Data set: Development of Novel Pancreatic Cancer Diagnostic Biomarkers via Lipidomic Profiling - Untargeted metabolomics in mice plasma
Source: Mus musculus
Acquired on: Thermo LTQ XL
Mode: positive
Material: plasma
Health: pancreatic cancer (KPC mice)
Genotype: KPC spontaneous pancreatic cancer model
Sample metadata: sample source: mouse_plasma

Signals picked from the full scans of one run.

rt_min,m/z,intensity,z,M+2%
0.14,152.946,3.2e5,-,-
0.27,152.946,3.4e5,-,-
0.33,280.161,3.0e5,-,-
0.74,280.161,3.5e5,-,-
0.83,152.946,3.0e5,-,-
1.05,152.946,3.3e5,-,-
1.09,195.035,4.5e5,-,-
1.18,203.051,1.2e7,-,-
1.24,83.046,2.2e6,-,-
1.24,219.025,2.7e6,-,-
1.24,281.171,1.7e6,-,-
1.24,216.922,1.2e6,-,-
1.24,204.055,8.1e5,-,-
1.26,271.039,9.3e5,-,-
1.27,140.067,4.1e6,-,-
1.27,225.034,8.0e5,-,-
1.28,156.041,1.3e6,-,-
1.29,301.140,3.9e6,-,-
1.29,158.963,2.5e6,-,-
1.29,226.950,2.5e6,-,-
1.29,118.086,2.3e6,-,-
1.29,90.976,1.6e6,-,-
1.30,115.036,1.1e6,-,-
1.31,217.103,7.8e6,-,-
1.31,261.129,2.4e6,-,-
1.33,270.976,1.1e6,-,-
1.34,135.002,2.4e6,-,-
1.34,157.083,1.4e6,-,-
1.34,231.119,7.9e5,-,-
1.38,132.101,5.5e6,-,-
1.38,166.085,1.6e6,-,-
1.39,289.161,1.3e6,-,-
1.40,245.135,1.2e6,-,-
1.40,333.187,1.1e6,-,-
1.41,273.066,1.5e6,-,-
1.41,414.213,9.5e5,-,-
1.41,347.202,9.1e5,-,-
1.41,179.063,7.5e5,-,-
1.42,303.176,8.5e5,-,-
1.44,251.084,1.3e6,-,-
